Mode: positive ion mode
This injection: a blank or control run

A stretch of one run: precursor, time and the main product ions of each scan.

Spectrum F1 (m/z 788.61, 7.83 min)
{"peak_mz": [86.10,125.00,166.06,184.04,184.07,185.07,785.65,786.66,788.62], "y": [0.023,0.046,0.012,0.013,1.000,0.040,0.040,0.034,0.224]}

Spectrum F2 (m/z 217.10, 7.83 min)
{"peak_mz": [85.09,123.08,133.09,133.93,140.95,151.94,153.94,165.96,169.95,171.96,175.96,177.11,204.63,217.11,217.17], "y": [0.023,0.018,0.018,0.165,0.032,0.020,0.040,0.018,0.030,0.016,0.016,0.026,0.024,1.000,0.023]}

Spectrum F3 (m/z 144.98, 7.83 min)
{"peak_mz": [115.97,120.04,121.97,122.97,123.96,128.95,131.94,131.96,132.96,133.96,144.98], "y": [0.012,0.012,1.000,0.017,0.036,0.016,0.024,0.331,0.023,0.025,0.248]}

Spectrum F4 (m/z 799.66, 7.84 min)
{"peak_mz": [86.10,125.00,173.98,184.07,185.08,237.99,251.11,260.81,266.28,335.98,344.94,415.01,415.97,434.30,471.25,550.27,561.60,576.77,578.40,581.43,596.20,658.58,660.62,703.46,711.82,731.94,779.14,799.67], "y": [0.031,0.036,0.020,1.000,0.051,0.025,0.021,0.021,0.022,0.026,0.024,0.026,0.025,0.048,0.023,0.023,0.026,0.026,0.039,0.023,0.024,0.027,0.024,0.032,0.024,0.038,0.021,0.390]}

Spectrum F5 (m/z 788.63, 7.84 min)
{"peak_mz": [86.10,125.00,184.07,185.08,785.65,786.65,788.62], "y": [0.026,0.045,1.000,0.071,0.085,0.033,0.203]}

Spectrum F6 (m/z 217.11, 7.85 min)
{"peak_mz": [92.91,121.07,132.94,133.92,133.95,134.93,135.92,148.09,151.94,153.93,160.08,160.98,168.57,174.95,176.95,217.10], "y": [0.016,0.016,0.016,0.108,0.021,0.042,0.023,0.029,0.045,0.017,0.019,0.034,0.034,0.036,0.017,1.000]}

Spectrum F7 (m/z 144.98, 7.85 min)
{"peak_mz": [113.52,114.95,116.95,121.97,122.97,123.96,131.86,131.96,132.96,133.52,144.98], "y": [0.014,0.012,0.011,1.000,0.012,0.062,0.012,0.292,0.019,0.012,0.283]}

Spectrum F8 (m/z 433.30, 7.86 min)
{"peak_mz": [79.05,81.07,140.96,154.52,178.92,180.90,184.07,196.93,197.93,214.94,237.99,251.12,254.00,256.00,258.14,260.13,262.25,264.27,265.27,293.17,365.21,424.30,424.79,425.30,425.80,426.30,426.81,433.31], "y": [0.029,0.030,0.027,0.027,0.043,0.035,0.282,0.048,0.033,0.058,0.157,0.053,0.037,0.275,0.035,0.036,0.035,0.170,0.056,0.061,0.039,0.158,0.189,1.000,0.568,0.131,0.039,0.221]}

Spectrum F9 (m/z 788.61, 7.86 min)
{"peak_mz": [86.10,98.98,104.11,125.00,184.07,185.07,584.07,785.65,786.66,788.62], "y": [0.024,0.019,0.013,0.044,1.000,0.065,0.011,0.074,0.048,0.226]}

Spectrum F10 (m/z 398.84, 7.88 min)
{"peak_mz": [74.93,113.96,115.96,117.96,133.97,134.97,184.07,229.92,262.27,264.27,267.94,295.97,304.98,315.99,325.99,335.99,337.00,346.99,347.49,357.00,357.99,367.00,367.50,368.00,377.00,377.51,378.00,378.50], "y": [0.075,0.161,0.565,0.083,0.524,0.097,0.365,0.078,0.073,0.083,0.093,0.073,0.073,0.072,0.081,0.075,0.075,0.357,0.081,0.766,0.109,0.640,0.346,0.174,1.000,0.112,0.308,0.138]}

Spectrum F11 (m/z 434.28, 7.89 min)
{"peak_mz": [86.10,135.12,178.91,184.07,185.07,214.94,226.93,237.99,251.62,256.00,257.00,260.14,262.24,264.27,265.27,271.65,274.01,381.22,414.27,424.29,424.77,424.80,425.30,425.80,426.30,426.80,428.38,434.31], "y": [0.064,0.042,0.026,0.124,0.026,0.023,0.022,0.132,0.020,0.280,0.032,0.021,0.027,0.203,0.047,0.022,0.051,0.027,0.030,0.111,0.045,0.044,0.417,0.261,0.077,0.038,0.029,1.000]}

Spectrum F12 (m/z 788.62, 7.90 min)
{"peak_mz": [125.00,126.00,184.07,185.08,186.08,785.66,786.59,786.66,788.61], "y": [0.020,0.010,1.000,0.059,0.015,0.099,0.021,0.044,0.365]}

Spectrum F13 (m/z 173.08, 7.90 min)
{"peak_mz": [90.90,110.91,130.93,131.93,133.93,134.02,146.54,149.94,151.94,167.95,170.96,172.96,173.08], "y": [0.079,0.043,0.053,0.990,0.300,0.062,0.065,0.619,0.187,0.153,0.038,0.077,1.000]}

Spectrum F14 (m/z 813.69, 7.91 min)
{"peak_mz": [86.10,125.00,184.07,185.07,186.08,811.66,813.68], "y": [0.012,0.034,1.000,0.062,0.011,0.052,0.416]}

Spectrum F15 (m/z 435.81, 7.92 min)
{"peak_mz": [86.10,108.08,109.10,178.92,184.07,196.93,211.97,237.99,240.01,256.00,257.00,264.27,274.00,274.03,314.29,390.10,400.39,414.79,424.30,424.79,425.30,425.80,426.31,433.30,433.80,434.24,434.30,435.80], "y": [0.093,0.036,0.039,0.060,0.311,0.054,0.044,0.223,0.047,0.456,0.059,0.237,0.036,0.047,0.035,0.034,0.034,0.039,0.185,0.083,0.592,0.262,0.253,0.080,0.050,0.037,1.000,0.096]}

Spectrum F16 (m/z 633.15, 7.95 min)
{"peak_mz": [75.04,104.11,115.96,169.05,184.07,250.25,268.01,269.99,283.26,299.08,301.05,316.85,327.12,356.07,357.07,358.03,363.37,372.11,373.08,431.52,469.00,476.10,486.77,550.10,584.05,623.63,624.68,633.15], "y": [0.067,0.078,0.073,0.062,0.174,0.067,0.083,0.075,0.057,0.062,0.060,0.075,0.062,0.083,0.062,0.060,0.080,0.140,0.135,0.104,0.057,0.070,0.057,0.060,0.080,0.127,0.062,1.000]}

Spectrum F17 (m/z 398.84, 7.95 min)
{"peak_mz": [113.96,115.96,117.96,125.00,133.97,151.98,184.07,212.91,243.94,246.92,247.94,264.27,316.99,325.99,335.99,336.99,346.99,347.49,353.97,356.99,358.00,367.00,367.50,377.00,377.51,378.00,378.51,393.97], "y": [0.104,1.000,0.118,0.126,0.558,0.169,0.326,0.102,0.173,0.106,0.120,0.308,0.130,0.128,0.120,0.173,0.139,0.106,0.155,0.534,0.381,0.753,0.128,0.558,0.173,0.114,0.114,0.145]}

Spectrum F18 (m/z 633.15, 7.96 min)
{"peak_mz": [75.04,207.03,223.06,224.07,225.06,264.26,267.00,281.06,286.01,287.00,299.06,301.06,356.07,357.07,358.07,361.02,371.11,372.09,373.10,374.10,406.35,431.09,447.05,447.12,490.27,603.64,625.96,633.15], "y": [0.041,0.026,0.100,0.037,0.049,0.024,0.025,0.036,0.041,0.023,0.036,0.031,0.059,0.119,0.022,0.023,0.099,0.066,0.122,0.082,0.024,0.032,0.022,0.038,0.032,0.022,0.022,1.000]}

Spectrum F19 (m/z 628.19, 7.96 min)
{"peak_mz": [167.06,207.03,223.06,224.06,225.04,265.02,267.01,268.98,281.05,284.04,285.00,286.01,287.00,297.08,299.06,300.06,341.01,355.07,356.07,357.07,359.03,371.10,372.10,373.09,445.12,446.11,447.12,625.03], "y": [0.118,0.132,0.385,0.094,0.328,0.063,0.060,0.079,0.125,0.057,0.119,0.070,0.075,0.396,0.641,0.084,0.103,0.573,0.167,0.171,0.115,1.000,0.232,0.167,0.180,0.061,0.128,0.157]}

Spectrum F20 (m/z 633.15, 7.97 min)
{"peak_mz": [132.99,207.03,223.06,224.06,225.05,243.15,281.05,284.05,285.99,286.02,287.01,298.08,299.08,309.00,355.08,357.07,359.00,359.03,371.11,372.10,373.10,374.10,445.11,447.12,463.18,631.45,633.15,633.28], "y": [0.026,0.040,0.122,0.029,0.037,0.031,0.039,0.028,0.030,0.028,0.032,0.028,0.049,0.032,0.067,0.084,0.026,0.029,0.048,0.128,0.172,0.043,0.040,0.081,0.029,0.028,1.000,0.038]}

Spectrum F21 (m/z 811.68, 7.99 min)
{"peak_mz": [86.10,125.00,184.07,185.08,811.67], "y": [0.013,0.025,1.000,0.056,0.070]}

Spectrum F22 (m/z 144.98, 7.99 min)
{"peak_mz": [102.06,121.97,122.02,122.16,122.97,123.96,125.03,131.96,133.96,144.98], "y": [0.010,1.000,0.012,0.011,0.012,0.016,0.014,0.257,0.019,0.239]}

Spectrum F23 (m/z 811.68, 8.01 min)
{"peak_mz": [86.10,125.00,184.07,185.07,811.68], "y": [0.014,0.048,1.000,0.044,0.035]}

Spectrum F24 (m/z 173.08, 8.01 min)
{"peak_mz": [90.90,109.56,113.96,126.92,131.93,132.93,132.95,134.03,148.96,149.94,150.94,151.94,154.09,167.95,173.08,173.44], "y": [0.401,0.051,0.087,0.083,1.000,0.103,0.054,0.061,0.090,0.724,0.112,0.151,0.061,0.199,0.904,0.051]}

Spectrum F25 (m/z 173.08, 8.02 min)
{"peak_mz": [90.90,92.90,118.91,130.93,131.93,132.93,133.92,149.87,149.91,149.94,150.94,167.95,172.96,172.98,173.08,173.11], "y": [0.046,0.040,0.104,0.048,0.948,0.040,0.127,0.071,0.038,0.500,0.129,0.071,0.060,0.044,1.000,0.060]}

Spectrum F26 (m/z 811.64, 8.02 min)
{"peak_mz": [86.10,98.98,125.00,184.07,185.08,811.67], "y": [0.018,0.011,0.050,1.000,0.044,0.025]}

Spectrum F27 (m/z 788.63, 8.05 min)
{"peak_mz": [86.10,125.00,184.07,185.08,785.59,785.65,786.60,786.65,788.62], "y": [0.025,0.038,1.000,0.074,0.015,0.061,0.022,0.048,0.291]}

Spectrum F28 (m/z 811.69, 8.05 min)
{"peak_mz": [125.00,184.07,185.07,811.67], "y": [0.046,1.000,0.046,0.032]}

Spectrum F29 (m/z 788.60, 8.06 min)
{"peak_mz": [125.00,184.07,185.08,186.08,785.65,786.60,786.65,788.61], "y": [0.050,1.000,0.032,0.029,0.081,0.044,0.074,0.392]}

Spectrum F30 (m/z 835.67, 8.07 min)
{"peak_mz": [119.08,146.98,183.50,184.07,185.07,264.26,273.19,302.94,336.52,350.35,439.29,523.70,524.81,531.36,609.59,630.70,650.59,651.54,652.59,653.60,776.60,776.67,777.61,832.70,833.13,833.45,833.66,835.67], "y": [0.103,0.080,0.069,0.960,0.094,0.094,0.069,0.114,0.066,0.066,0.114,0.071,0.086,0.069,0.063,0.069,0.071,0.117,0.234,0.169,0.194,0.080,0.131,0.069,0.063,0.063,0.186,1.000]}
